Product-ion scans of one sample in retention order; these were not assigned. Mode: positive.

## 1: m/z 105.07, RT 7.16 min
60.082:100 58.066:9 61.085:5

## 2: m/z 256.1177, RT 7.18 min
60.045:100 256.118:28 90.056:11 137.060:3 72.045:2

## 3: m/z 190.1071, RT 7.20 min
132.066:100 149.024:24 190.108:14 154.087:10 60.045:10 172.098:3 95.050:2

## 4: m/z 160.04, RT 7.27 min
116.048:100 160.037:29 141.066:5 117.051:3

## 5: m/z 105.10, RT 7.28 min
60.082:100 58.066:11 61.085:7

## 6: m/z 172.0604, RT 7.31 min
172.061:100 126.056:91 128.035:54 154.050:35 89.072:19 100.040:15 82.030:15 72.046:14 82.066:12 84.045:11 98.061:8 144.066:7 100.076:5 110.061:5 127.059:4 56.051:3 55.055:3 154.087:3

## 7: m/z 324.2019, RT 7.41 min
231.160:100 103.076:47 261.171:45 243.160:20 103.040:14 143.107:10 125.096:8 169.123:7 306.078:7 232.163:6 307.176:6 289.164:5 121.087:4 60.991:2

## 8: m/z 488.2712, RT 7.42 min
103.040:100 488.272:51 113.061:24 133.087:22 147.066:19 89.061:18 425.240:16 87.045:14 395.229:12 131.071:11 177.113:8 191.092:7 235.119:6 279.145:5 471.243:5 367.197:3 323.168:3 103.076:3

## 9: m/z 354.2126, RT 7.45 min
103.040:100 261.170:67 291.181:51 155.107:38 129.092:32 103.076:31 319.176:29 133.087:24 191.092:18 273.171:16 147.065:14 337.186:13 163.097:8 354.212:5 87.045:5 119.071:5 89.061:4 59.050:4

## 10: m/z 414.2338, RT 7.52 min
127.076:100 103.040:94 379.199:20 191.092:17 279.145:16 147.066:12 235.118:9 87.045:9 397.207:9 414.232:6 351.200:5 133.086:4 89.060:4 207.123:3 76.103:3 184.900:3 212.850:3 131.070:3

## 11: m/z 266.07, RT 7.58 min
134.033:100 150.056:4

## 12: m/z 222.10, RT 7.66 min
222.097:100 178.123:93 58.066:45 119.050:37 136.062:34 163.039:7 91.055:7 158.013:7 98.976:6 179.126:6 59.074:3 204.088:3 135.045:2 149.025:2 118.043:2

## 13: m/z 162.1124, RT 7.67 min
162.113:100 62.061:22 102.092:14 58.066:7 105.034:6 120.066:3 102.056:2 59.074:2 74.061:1 59.050:1 51.953:1

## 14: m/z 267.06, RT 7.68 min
134.033:100 150.056:43 267.057:37 135.037:9 140.059:5 132.066:2

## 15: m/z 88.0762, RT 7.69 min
88.077:100 70.066:28 72.082:14 72.045:5

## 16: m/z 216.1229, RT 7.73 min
216.124:100 88.077:51 72.082:18 173.081:13 198.113:10 129.105:5 155.071:5 70.066:5 111.045:2 176.114:2 86.061:2 74.097:2 98.984:1 73.085:1

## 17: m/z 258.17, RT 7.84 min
258.171:100 58.066:82 123.118:21 171.063:11 140.143:3 84.082:2 128.069:2 71.981:2 192.983:2 66.042:2 89.876:2

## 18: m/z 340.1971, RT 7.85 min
103.040:100 191.092:29 305.161:19 147.066:17 247.155:6 163.096:6 115.076:6 133.087:5 323.171:3 141.091:3 87.045:3 119.071:2

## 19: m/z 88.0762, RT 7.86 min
88.077:100 70.066:27 72.082:10 72.045:4

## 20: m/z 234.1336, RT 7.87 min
88.077:100 106.087:75 216.124:44 234.135:32 173.082:17 144.993:13 198.113:8 70.066:6 111.045:5 112.074:4 101.061:4 129.055:3 217.127:3 107.091:2

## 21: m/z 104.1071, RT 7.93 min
104.108:100 58.066:31 60.082:15 59.070:1

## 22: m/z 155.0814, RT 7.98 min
137.072:100 155.082:88 95.061:52 138.075:3 131.962:3 138.055:2 149.973:2

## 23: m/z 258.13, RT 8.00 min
58.066:100 123.117:22 258.132:19 171.063:16 155.069:12 140.144:5

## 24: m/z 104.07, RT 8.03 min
58.066:100 60.082:47 104.072:21

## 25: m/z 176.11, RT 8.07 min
129.105:100 157.017:10 159.014:7 149.024:7 105.004:5 98.985:4 140.080:3 130.066:3

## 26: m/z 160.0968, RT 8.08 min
160.098:100 114.092:19 70.066:10 118.968:5 116.047:2 142.087:2 154.965:2 88.077:2 133.065:1 69.976:1 144.177:1

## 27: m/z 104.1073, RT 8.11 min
104.108:100 60.082:15 58.066:15

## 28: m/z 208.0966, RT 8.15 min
208.097:100 107.050:57 190.086:30 147.045:29 74.061:22 72.045:21 60.046:20 56.051:20 145.066:11 160.076:6 162.092:6 133.065:6 144.066:5 161.060:5 191.071:4 172.077:3 92.905:3 173.962:3

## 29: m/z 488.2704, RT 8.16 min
103.040:100 488.272:54 113.060:41 89.061:22 133.087:20 87.045:16 147.066:15 395.228:13 425.239:10 131.071:9 235.118:5 471.244:4 103.076:4 177.113:4 453.230:3 191.092:3 219.123:3 407.224:3

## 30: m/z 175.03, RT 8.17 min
175.028:100 157.017:62 129.105:45 129.022:22 98.985:18 128.102:8 158.020:2 148.077:2

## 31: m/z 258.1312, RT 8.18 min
258.132:100 171.063:76 155.068:31 58.066:4 172.067:3

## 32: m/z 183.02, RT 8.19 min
121.006:100 63.027:38 85.029:10 122.009:3

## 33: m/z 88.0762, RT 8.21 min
88.077:100 70.066:28 72.082:11 72.045:4

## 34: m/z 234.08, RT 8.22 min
234.078:100 144.994:75 112.074:21

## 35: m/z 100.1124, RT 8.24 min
83.086:100 55.055:37 100.113:27 59.061:14 84.090:3

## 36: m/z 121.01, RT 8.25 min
85.029:100 57.035:32 93.071:8 103.055:4

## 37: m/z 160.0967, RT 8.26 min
160.097:100 114.092:37 70.066:22 142.087:6 114.055:4 118.968:1 116.048:1 142.124:1 88.077:1 133.065:1 115.095:1

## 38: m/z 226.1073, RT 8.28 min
60.045:100 226.108:19 90.056:11 107.050:5 190.087:3 56.051:2

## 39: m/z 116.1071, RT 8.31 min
116.108:100 81.071:66 60.045:31 98.097:25 86.061:12 88.077:10 70.066:8 79.055:4 82.074:2 59.050:2 58.066:1 98.061:1

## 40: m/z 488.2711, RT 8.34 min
103.040:100 488.274:47 133.086:21 89.061:17 87.045:16 147.066:13 395.228:11 425.240:11 113.060:11 235.119:8 131.071:8 177.113:7 191.092:7 471.248:5 367.199:5 207.124:4 339.202:4 103.076:4

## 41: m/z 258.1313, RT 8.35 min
258.132:100 171.063:74 155.068:32 172.067:3

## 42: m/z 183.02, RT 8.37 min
121.006:100 63.027:36 85.029:11 165.103:3 122.009:3

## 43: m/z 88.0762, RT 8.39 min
88.077:100 70.066:30 72.082:19 72.045:4

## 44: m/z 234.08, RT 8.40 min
234.077:100 144.994:77 112.074:20

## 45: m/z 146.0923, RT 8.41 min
146.093:100 71.061:30 129.067:16 76.040:14 100.088:9 123.965:8 128.108:7 121.967:4 86.098:3 72.045:3 101.061:2 101.072:2 73.040:2 62.093:1

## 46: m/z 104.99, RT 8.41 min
60.082:100 58.066:18 88.077:8 61.085:6

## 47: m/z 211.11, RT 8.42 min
152.032:100 124.037:63 108.043:29 90.092:20 147.003:7 123.012:4 153.035:3 109.077:3 58.067:3 181.994:3 56.058:2

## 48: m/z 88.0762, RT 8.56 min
88.077:100 70.066:30 72.082:30 72.045:4

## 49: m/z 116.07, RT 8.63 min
70.066:100 116.071:32 88.077:4 98.061:4 71.069:2

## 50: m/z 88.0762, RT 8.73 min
88.077:100 72.082:31 70.066:30 72.045:4 71.069:1

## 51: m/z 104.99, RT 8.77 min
60.082:100 58.066:19 88.076:18 70.066:12

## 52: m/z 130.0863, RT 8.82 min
70.066:100 84.082:90 130.087:90 88.077:6 71.070:2

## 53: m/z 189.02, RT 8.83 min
189.020:100 149.024:35 125.022:35 88.022:4 90.018:4 185.117:3 172.836:3

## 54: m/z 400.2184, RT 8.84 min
103.040:100 113.060:44 133.086:13 87.045:13 89.061:12 147.066:11 279.145:8 337.185:8 131.071:5 307.176:5 191.092:4 129.055:4 383.191:3 71.087:3 207.124:3 78.092:3 103.076:2 59.050:2

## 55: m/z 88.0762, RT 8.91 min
88.077:100 70.066:30 72.082:25 72.045:5

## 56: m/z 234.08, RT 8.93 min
144.994:100 234.078:94 112.074:34 138.053:5 62.983:4

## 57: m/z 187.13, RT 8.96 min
187.127:100 88.022:89 104.993:22 83.086:12 105.049:3 130.939:2 142.069:2 157.201:2 82.956:2

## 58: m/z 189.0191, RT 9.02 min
189.020:100 125.021:42 149.024:27 171.077:10 90.018:4

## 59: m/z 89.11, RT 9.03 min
72.082:100 70.066:17 72.045:12 73.085:3

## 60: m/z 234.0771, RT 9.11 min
144.993:100 234.078:72 112.074:22 138.053:5 88.023:3 103.040:2 225.749:2 96.010:2 231.788:2

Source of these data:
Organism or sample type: Caulobacter_sp
Instrument: Q Exactive
Preparation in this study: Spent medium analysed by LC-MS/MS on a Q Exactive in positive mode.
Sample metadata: material: spent medium; method: Q Exactive, positive mode, LC-MS/MS; treatment: bacterial isolate incubation in plant exudates; strain: URHA0033
Study: Avena isolates exudates uptake
Repository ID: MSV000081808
